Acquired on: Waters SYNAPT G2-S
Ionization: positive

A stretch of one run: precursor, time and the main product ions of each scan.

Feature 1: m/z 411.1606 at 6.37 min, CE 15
mz: 105.069, int: 98.4 | mz: 128.061, int: 38.5
mz: 135.081, int: 70.2 | mz: 145.104, int: 62.6
mz: 155.087, int: 34.2 | mz: 159.114, int: 46.2
mz: 160.052, int: 38.5 | mz: 171.122, int: 45.4
mz: 180.104, int: 33.1 | mz: 191.145, int: 31.7
mz: 196.132, int: 40.2 | mz: 205.102, int: 57.3
mz: 209.049, int: 43.6 | mz: 209.132, int: 32.5
mz: 215.861, int: 35.1 | mz: 222.136, int: 46.2
mz: 235.117, int: 35.1 | mz: 237.148, int: 100.0
mz: 238.144, int: 53.0 | mz: 240.043, int: 68.5
mz: 293.226, int: 64.2 | mz: 308.191, int: 40.2
mz: 349.234, int: 33.4 | mz: 351.137, int: 32.5
mz: 379.903, int: 39.4 | mz: 393.227, int: 47.1
mz: 393.260, int: 63.3 | mz: 395.232, int: 43.6

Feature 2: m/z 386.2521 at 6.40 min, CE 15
mz: 105.070, int: 46.9 | mz: 109.068, int: 32.6
mz: 113.978, int: 32.6 | mz: 130.079, int: 32.6
mz: 153.023, int: 64.1 | mz: 169.100, int: 44.9
mz: 187.150, int: 62.3 | mz: 189.128, int: 56.1
mz: 191.057, int: 32.6 | mz: 194.159, int: 32.6
mz: 206.109, int: 41.8 | mz: 210.079, int: 58.2
mz: 211.121, int: 68.4 | mz: 211.130, int: 61.2
mz: 219.089, int: 45.9 | mz: 233.106, int: 36.7
mz: 243.173, int: 36.7 | mz: 258.095, int: 57.1
mz: 259.103, int: 34.7 | mz: 269.335, int: 33.7
mz: 283.202, int: 40.8 | mz: 285.061, int: 32.6
mz: 285.109, int: 34.7 | mz: 289.068, int: 34.7
mz: 314.175, int: 39.8 | mz: 317.100, int: 67.5
mz: 341.160, int: 41.8 | mz: 386.255, int: 100.0

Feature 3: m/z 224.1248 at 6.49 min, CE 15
mz: 101.040, int: 4.3 | mz: 112.110, int: 6.4
mz: 120.090, int: 4.5 | mz: 123.854, int: 32.6
mz: 125.948, int: 7.4 | mz: 127.942, int: 4.9
mz: 129.834, int: 33.2 | mz: 131.084, int: 6.1
mz: 133.078, int: 6.4 | mz: 133.880, int: 3.9
mz: 137.027, int: 4.0 | mz: 138.103, int: 4.1
mz: 139.098, int: 9.4 | mz: 141.068, int: 4.2
mz: 143.058, int: 16.0 | mz: 143.085, int: 4.8
mz: 157.819, int: 22.4 | mz: 161.832, int: 100.0
mz: 161.884, int: 3.9 | mz: 171.106, int: 36.2
mz: 171.817, int: 3.9 | mz: 178.883, int: 10.4
mz: 179.086, int: 8.6 | mz: 181.131, int: 4.3
mz: 187.029, int: 9.2 | mz: 193.896, int: 48.7
mz: 196.049, int: 5.1 | mz: 202.158, int: 9.5

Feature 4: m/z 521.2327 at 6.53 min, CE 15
mz: 129.071, int: 26.0 | mz: 147.116, int: 34.5
mz: 149.092, int: 32.1 | mz: 173.051, int: 26.8
mz: 202.128, int: 28.9 | mz: 215.181, int: 33.8
mz: 233.015, int: 26.8 | mz: 236.953, int: 27.5
mz: 238.042, int: 38.7 | mz: 242.198, int: 28.2
mz: 249.045, int: 38.0 | mz: 261.120, int: 25.3
mz: 270.205, int: 39.4 | mz: 285.220, int: 33.1
mz: 312.057, int: 26.0 | mz: 320.105, int: 33.1
mz: 327.191, int: 23.9 | mz: 329.204, int: 30.3
mz: 330.212, int: 33.8 | mz: 331.236, int: 27.5
mz: 345.127, int: 100.0 | mz: 345.134, int: 82.8
mz: 345.157, int: 49.3 | mz: 345.205, int: 26.0
mz: 347.189, int: 52.5 | mz: 347.213, int: 32.4
mz: 349.235, int: 46.6 | mz: 375.134, int: 38.7

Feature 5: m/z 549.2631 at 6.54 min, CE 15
mz: 199.022, int: 2.3 | mz: 373.233, int: 26.2
mz: 374.237, int: 7.1 | mz: 375.176, int: 100.0
mz: 375.211, int: 2.9 | mz: 375.247, int: 29.9
mz: 376.179, int: 11.9 | mz: 549.265, int: 26.7

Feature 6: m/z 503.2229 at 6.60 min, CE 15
mz: 119.048, int: 2.0 | mz: 157.068, int: 2.4
mz: 157.104, int: 2.5 | mz: 181.011, int: 2.5
mz: 195.070, int: 4.3 | mz: 199.026, int: 2.9
mz: 220.096, int: 2.4 | mz: 253.198, int: 3.1
mz: 290.839, int: 2.1 | mz: 327.158, int: 5.5
mz: 329.109, int: 2.6 | mz: 329.135, int: 100.0
mz: 329.171, int: 2.2 | mz: 329.206, int: 32.5
mz: 330.139, int: 14.9 | mz: 330.213, int: 3.8
mz: 331.113, int: 2.5 | mz: 331.120, int: 7.6
mz: 331.138, int: 2.6 | mz: 331.148, int: 4.2
mz: 331.180, int: 6.6 | mz: 331.226, int: 6.7
mz: 371.143, int: 2.2 | mz: 382.345, int: 5.2
mz: 440.748, int: 2.8 | mz: 466.284, int: 2.4
mz: 503.219, int: 2.2

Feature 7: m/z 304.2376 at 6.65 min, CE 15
mz: 105.068, int: 5.3 | mz: 105.072, int: 2.8
mz: 107.072, int: 8.6 | mz: 108.076, int: 2.8
mz: 109.088, int: 6.3 | mz: 109.101, int: 4.6
mz: 117.069, int: 3.2 | mz: 119.084, int: 6.5
mz: 120.079, int: 2.5 | mz: 122.096, int: 100.0
mz: 132.080, int: 2.6 | mz: 135.080, int: 2.9
mz: 136.112, int: 4.4 | mz: 137.028, int: 2.5
mz: 143.085, int: 2.9 | mz: 153.879, int: 3.3
mz: 157.064, int: 2.9 | mz: 162.101, int: 2.5
mz: 164.106, int: 8.3 | mz: 165.070, int: 3.7
mz: 165.089, int: 3.6 | mz: 173.131, int: 8.4
mz: 182.117, int: 68.3 | mz: 183.123, int: 9.0
mz: 234.150, int: 2.6 | mz: 247.180, int: 15.5
mz: 265.070, int: 2.7 | mz: 304.237, int: 3.9

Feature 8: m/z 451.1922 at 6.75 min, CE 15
mz: 110.058, int: 23.0 | mz: 110.107, int: 20.8
mz: 119.016, int: 20.2 | mz: 119.088, int: 22.4
mz: 133.104, int: 21.9 | mz: 143.087, int: 22.4
mz: 157.099, int: 30.9 | mz: 165.078, int: 20.8
mz: 166.122, int: 57.3 | mz: 205.091, int: 21.3
mz: 218.962, int: 20.2 | mz: 229.123, int: 35.9
mz: 241.158, int: 44.9 | mz: 257.150, int: 21.6
mz: 261.115, int: 57.8 | mz: 275.161, int: 100.0
mz: 276.162, int: 42.9 | mz: 276.168, int: 36.3
mz: 277.140, int: 39.9 | mz: 277.176, int: 80.8
mz: 279.159, int: 51.4 | mz: 297.220, int: 25.8
mz: 301.136, int: 22.4 | mz: 325.179, int: 21.9
mz: 341.064, int: 23.0 | mz: 359.806, int: 26.4
mz: 414.454, int: 20.2 | mz: 451.197, int: 25.9

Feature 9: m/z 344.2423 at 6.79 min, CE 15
mz: 119.086, int: 13.7 | mz: 123.114, int: 7.8
mz: 129.081, int: 14.2 | mz: 144.102, int: 17.0
mz: 145.099, int: 12.7 | mz: 153.035, int: 9.2
mz: 157.101, int: 9.0 | mz: 159.079, int: 8.7
mz: 174.096, int: 10.5 | mz: 177.059, int: 13.5
mz: 177.126, int: 7.7 | mz: 195.065, int: 8.2
mz: 197.060, int: 8.0 | mz: 211.119, int: 9.7
mz: 214.032, int: 18.4 | mz: 214.063, int: 13.2
mz: 215.071, int: 12.2 | mz: 221.777, int: 8.7
mz: 222.077, int: 10.0 | mz: 233.125, int: 8.0
mz: 237.128, int: 15.7 | mz: 272.084, int: 9.2
mz: 303.715, int: 8.7 | mz: 306.925, int: 10.2
mz: 311.203, int: 8.2 | mz: 329.098, int: 11.0
mz: 329.175, int: 10.5 | mz: 344.241, int: 100.0

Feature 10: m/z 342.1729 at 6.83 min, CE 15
mz: 110.993, int: 4.3 | mz: 123.998, int: 4.6
mz: 125.006, int: 4.1 | mz: 128.998, int: 3.9
mz: 129.002, int: 3.4 | mz: 144.101, int: 6.6
mz: 149.153, int: 2.7 | mz: 149.971, int: 2.4
mz: 152.808, int: 10.1 | mz: 152.963, int: 6.7
mz: 155.088, int: 7.5 | mz: 181.068, int: 100.0
mz: 182.071, int: 8.5 | mz: 183.063, int: 7.4
mz: 199.079, int: 47.6 | mz: 200.084, int: 6.2
mz: 201.078, int: 3.4 | mz: 224.949, int: 2.3
mz: 283.095, int: 4.0 | mz: 283.103, int: 11.4
mz: 284.102, int: 4.1 | mz: 315.158, int: 2.0
mz: 342.171, int: 6.0

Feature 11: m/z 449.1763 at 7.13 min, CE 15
mz: 129.068, int: 20.4 | mz: 143.073, int: 28.1
mz: 147.115, int: 20.7 | mz: 148.087, int: 22.4
mz: 161.134, int: 23.6 | mz: 162.137, int: 29.3
mz: 173.132, int: 27.0 | mz: 183.068, int: 18.4
mz: 192.997, int: 19.5 | mz: 199.026, int: 71.8
mz: 199.147, int: 36.2 | mz: 219.173, int: 18.0
mz: 223.091, int: 32.2 | mz: 233.152, int: 55.2
mz: 234.158, int: 21.9 | mz: 240.123, int: 25.9
mz: 255.210, int: 100.0 | mz: 255.890, int: 18.4
mz: 257.223, int: 19.0 | mz: 273.142, int: 88.4
mz: 274.145, int: 36.5 | mz: 274.153, int: 18.7
mz: 275.204, int: 33.9 | mz: 310.225, int: 19.5
mz: 332.342, int: 24.7 | mz: 377.191, int: 26.4
mz: 385.157, int: 22.4 | mz: 449.171, int: 54.0

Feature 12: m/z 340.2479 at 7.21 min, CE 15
mz: 105.071, int: 55.2 | mz: 106.977, int: 37.9
mz: 109.101, int: 36.6 | mz: 119.085, int: 90.8
mz: 120.087, int: 54.0 | mz: 121.103, int: 61.4
mz: 129.068, int: 81.6 | mz: 132.091, int: 100.0
mz: 144.098, int: 33.3 | mz: 145.102, int: 78.2
mz: 155.085, int: 41.4 | mz: 157.098, int: 35.6
mz: 160.120, int: 33.3 | mz: 172.121, int: 35.6
mz: 173.136, int: 98.8 | mz: 181.098, int: 72.4
mz: 187.109, int: 39.1 | mz: 195.116, int: 36.8
mz: 199.145, int: 62.1 | mz: 208.101, int: 62.1
mz: 212.158, int: 52.9 | mz: 224.881, int: 58.6
mz: 227.182, int: 60.9 | mz: 239.182, int: 85.4
mz: 285.185, int: 39.1 | mz: 295.873, int: 50.6
mz: 322.264, int: 93.1 | mz: 340.253, int: 74.7

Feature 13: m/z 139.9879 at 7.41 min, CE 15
mz: 102.192, int: 100.0 | mz: 103.206, int: 86.7
mz: 126.046, int: 56.9 | mz: 128.059, int: 73.1

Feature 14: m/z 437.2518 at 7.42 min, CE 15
mz: 105.067, int: 62.8 | mz: 109.103, int: 37.4
mz: 116.991, int: 47.5 | mz: 123.115, int: 45.8
mz: 145.854, int: 57.7 | mz: 147.081, int: 39.1
mz: 149.095, int: 100.0 | mz: 149.102, int: 99.2
mz: 149.133, int: 34.0 | mz: 167.086, int: 39.1
mz: 172.989, int: 32.3 | mz: 199.020, int: 45.8
mz: 200.145, int: 42.5 | mz: 202.826, int: 30.6
mz: 210.060, int: 47.5 | mz: 211.116, int: 47.5
mz: 217.157, int: 83.2 | mz: 235.132, int: 42.5
mz: 246.121, int: 49.2 | mz: 248.127, int: 74.7
mz: 251.115, int: 50.9 | mz: 263.164, int: 74.7
mz: 266.079, int: 39.1 | mz: 309.042, int: 30.6
mz: 329.139, int: 50.9 | mz: 373.165, int: 35.7
mz: 398.157, int: 32.3 | mz: 437.255, int: 39.1

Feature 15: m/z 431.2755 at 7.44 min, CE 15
mz: 109.014, int: 1.6 | mz: 136.830, int: 1.9
mz: 138.031, int: 1.1 | mz: 147.946, int: 2.2
mz: 149.073, int: 1.0 | mz: 164.054, int: 1.8
mz: 166.054, int: 1.5 | mz: 170.013, int: 1.7
mz: 183.807, int: 1.0 | mz: 187.190, int: 1.2
mz: 243.060, int: 1.1 | mz: 246.033, int: 1.5
mz: 257.814, int: 1.2 | mz: 265.886, int: 1.0
mz: 267.178, int: 1.1 | mz: 278.861, int: 2.2
mz: 286.790, int: 1.6 | mz: 311.956, int: 1.4
mz: 320.773, int: 1.3 | mz: 335.658, int: 1.5
mz: 365.217, int: 1.1 | mz: 391.026, int: 1.3
mz: 394.699, int: 2.5 | mz: 403.652, int: 1.2
mz: 413.269, int: 1.4 | mz: 419.753, int: 1.8
mz: 426.060, int: 4.0 | mz: 431.276, int: 100.0

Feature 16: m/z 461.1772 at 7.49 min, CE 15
mz: 126.021, int: 37.9 | mz: 131.086, int: 77.6
mz: 138.056, int: 65.5 | mz: 140.060, int: 34.5
mz: 158.102, int: 43.1 | mz: 187.145, int: 37.9
mz: 199.107, int: 39.6 | mz: 207.098, int: 100.0
mz: 208.060, int: 50.0 | mz: 210.142, int: 32.8
mz: 231.181, int: 43.1 | mz: 235.038, int: 56.9
mz: 235.075, int: 53.5 | mz: 243.212, int: 32.8
mz: 248.146, int: 46.6 | mz: 250.956, int: 32.8
mz: 262.041, int: 60.4 | mz: 284.052, int: 32.8
mz: 284.955, int: 51.7 | mz: 286.214, int: 65.5
mz: 289.175, int: 32.8 | mz: 301.150, int: 32.8
mz: 318.159, int: 37.9 | mz: 322.257, int: 37.9
mz: 339.204, int: 60.4 | mz: 339.268, int: 48.3
mz: 403.198, int: 55.2 | mz: 419.330, int: 68.9

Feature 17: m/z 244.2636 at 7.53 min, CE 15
mz: 108.976, int: 15.8 | mz: 116.960, int: 28.4
mz: 119.089, int: 26.3 | mz: 130.078, int: 45.3
mz: 131.085, int: 30.5 | mz: 144.905, int: 30.5
mz: 145.099, int: 32.8 | mz: 145.105, int: 28.0
mz: 147.114, int: 16.8 | mz: 148.085, int: 24.2
mz: 148.120, int: 48.4 | mz: 149.137, int: 29.5
mz: 156.091, int: 34.6 | mz: 170.178, int: 34.7
mz: 182.102, int: 15.8 | mz: 184.075, int: 20.0
mz: 187.152, int: 41.1 | mz: 188.154, int: 48.4
mz: 208.806, int: 21.1 | mz: 244.262, int: 100.0

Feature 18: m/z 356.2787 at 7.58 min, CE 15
mz: 103.996, int: 43.7 | mz: 144.106, int: 35.4
mz: 145.102, int: 41.3 | mz: 161.973, int: 75.5
mz: 162.948, int: 46.0 | mz: 169.035, int: 50.7
mz: 180.097, int: 35.4 | mz: 213.210, int: 41.3
mz: 227.219, int: 35.4 | mz: 237.121, int: 50.7
mz: 242.776, int: 57.8 | mz: 242.962, int: 44.8
mz: 247.129, int: 35.4 | mz: 266.207, int: 42.5
mz: 282.785, int: 37.8 | mz: 284.239, int: 46.0
mz: 298.215, int: 48.4 | mz: 302.161, int: 43.7
mz: 304.829, int: 60.2 | mz: 310.257, int: 48.4
mz: 321.322, int: 43.7 | mz: 325.218, int: 59.0
mz: 328.391, int: 49.6 | mz: 330.203, int: 38.9
mz: 333.708, int: 67.3 | mz: 348.039, int: 38.9
mz: 356.276, int: 100.0 | mz: 356.282, int: 93.9

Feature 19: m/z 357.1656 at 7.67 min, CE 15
mz: 119.087, int: 8.6 | mz: 123.079, int: 9.3
mz: 135.078, int: 8.3 | mz: 149.094, int: 6.2
mz: 169.101, int: 3.7 | mz: 172.991, int: 3.7
mz: 173.098, int: 5.3 | mz: 179.194, int: 17.4
mz: 183.077, int: 5.8 | mz: 186.132, int: 3.5
mz: 189.090, int: 5.5 | mz: 202.119, int: 4.9
mz: 209.134, int: 3.5 | mz: 216.853, int: 9.0
mz: 217.192, int: 6.5 | mz: 244.993, int: 3.7
mz: 246.152, int: 4.6 | mz: 249.853, int: 7.9
mz: 255.173, int: 4.4 | mz: 259.137, int: 5.3
mz: 270.131, int: 10.2 | mz: 281.068, int: 12.7
mz: 286.687, int: 6.5 | mz: 292.990, int: 50.7
mz: 303.089, int: 5.3 | mz: 323.911, int: 3.9
mz: 334.250, int: 9.3 | mz: 357.168, int: 100.0

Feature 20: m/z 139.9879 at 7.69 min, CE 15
mz: 119.446, int: 100.0

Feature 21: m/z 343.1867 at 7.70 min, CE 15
mz: 103.055, int: 31.9 | mz: 141.070, int: 36.2
mz: 144.862, int: 31.7 | mz: 149.089, int: 100.0
mz: 157.983, int: 59.6 | mz: 158.060, int: 34.0
mz: 163.040, int: 38.3 | mz: 165.128, int: 40.4
mz: 173.077, int: 48.9 | mz: 175.071, int: 51.1
mz: 187.222, int: 80.9 | mz: 191.076, int: 38.2
mz: 195.063, int: 38.3 | mz: 199.096, int: 55.3
mz: 203.074, int: 38.3 | mz: 212.143, int: 55.2
mz: 227.180, int: 40.2 | mz: 229.106, int: 36.2
mz: 254.247, int: 66.0 | mz: 275.129, int: 61.7
mz: 297.162, int: 42.6

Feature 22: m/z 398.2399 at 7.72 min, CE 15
mz: 398.240, int: 100.0

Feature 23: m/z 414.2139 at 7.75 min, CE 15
mz: 241.199, int: 0.6 | mz: 414.214, int: 100.0

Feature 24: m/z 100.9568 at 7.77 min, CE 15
mz: 100.171, int: 48.3 | mz: 100.303, int: 100.0

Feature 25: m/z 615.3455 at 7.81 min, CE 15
mz: 142.941, int: 100.0 | mz: 194.112, int: 55.3
mz: 203.145, int: 55.3 | mz: 264.934, int: 36.8
mz: 324.233, int: 39.5 | mz: 341.162, int: 76.3
mz: 357.146, int: 55.3 | mz: 385.355, int: 84.2
mz: 395.181, int: 42.1 | mz: 440.322, int: 57.9
mz: 466.739, int: 47.4 | mz: 492.170, int: 68.4
mz: 493.252, int: 42.1 | mz: 496.227, int: 68.4
mz: 581.127, int: 55.3

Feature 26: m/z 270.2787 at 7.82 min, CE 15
mz: 110.962, int: 60.0 | mz: 131.974, int: 80.0
mz: 142.077, int: 60.0 | mz: 148.044, int: 76.0
mz: 153.021, int: 71.1 | mz: 184.939, int: 84.0
mz: 185.886, int: 76.0 | mz: 211.131, int: 64.0
mz: 224.104, int: 100.0

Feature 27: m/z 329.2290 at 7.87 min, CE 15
mz: 108.045, int: 41.6 | mz: 117.070, int: 23.4
mz: 119.083, int: 53.2 | mz: 121.100, int: 29.9
mz: 135.064, int: 22.9 | mz: 142.894, int: 23.4
mz: 144.903, int: 24.7 | mz: 146.061, int: 49.3
mz: 148.036, int: 40.3 | mz: 159.068, int: 37.7
mz: 167.860, int: 33.8 | mz: 173.975, int: 23.4
mz: 175.077, int: 22.1 | mz: 188.172, int: 29.9
mz: 198.088, int: 20.8 | mz: 208.971, int: 45.5
mz: 249.833, int: 49.3 | mz: 268.209, int: 20.8
mz: 271.129, int: 26.0 | mz: 274.030, int: 32.5
mz: 284.201, int: 100.0 | mz: 286.209, int: 68.8
mz: 288.014, int: 26.0 | mz: 293.762, int: 62.4
mz: 301.226, int: 24.7 | mz: 310.178, int: 20.8
mz: 313.196, int: 39.0 | mz: 329.227, int: 39.0

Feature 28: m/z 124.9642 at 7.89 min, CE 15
mz: 124.098, int: 100.0

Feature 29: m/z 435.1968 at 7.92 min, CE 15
mz: 123.042, int: 30.0 | mz: 165.125, int: 43.3
mz: 181.016, int: 50.0 | mz: 190.165, int: 45.0
mz: 199.021, int: 100.0 | mz: 200.021, int: 31.7
mz: 226.104, int: 40.0 | mz: 243.134, int: 61.7
mz: 255.788, int: 33.3 | mz: 259.162, int: 43.3
mz: 262.077, int: 40.0 | mz: 265.028, int: 61.7
mz: 292.068, int: 38.3 | mz: 292.185, int: 43.3
mz: 292.363, int: 31.7 | mz: 303.125, int: 46.7
mz: 313.241, int: 31.7 | mz: 319.372, int: 46.7
mz: 323.325, int: 43.3 | mz: 337.142, int: 30.0
mz: 383.224, int: 35.0 | mz: 383.660, int: 51.7
mz: 394.968, int: 30.0 | mz: 398.298, int: 58.3
mz: 410.471, int: 38.3 | mz: 414.089, int: 32.0
mz: 429.854, int: 31.7 | mz: 435.201, int: 56.7

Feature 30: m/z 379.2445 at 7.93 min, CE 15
mz: 112.991, int: 37.1 | mz: 116.015, int: 41.9
mz: 125.045, int: 22.6 | mz: 136.104, int: 24.2
mz: 140.917, int: 59.7 | mz: 149.058, int: 43.6
mz: 153.008, int: 33.9 | mz: 171.863, int: 29.0
mz: 180.019, int: 27.4 | mz: 184.892, int: 30.6
mz: 189.053, int: 32.3 | mz: 201.114, int: 24.2
mz: 221.958, int: 33.9 | mz: 230.079, int: 45.2
mz: 238.823, int: 56.4 | mz: 242.154, int: 38.6
mz: 246.886, int: 22.6 | mz: 258.942, int: 29.0
mz: 275.738, int: 37.1 | mz: 289.265, int: 40.3
mz: 290.229, int: 29.0 | mz: 293.133, int: 32.3
mz: 294.866, int: 41.9 | mz: 301.226, int: 50.0
mz: 302.769, int: 35.5 | mz: 315.267, int: 100.0
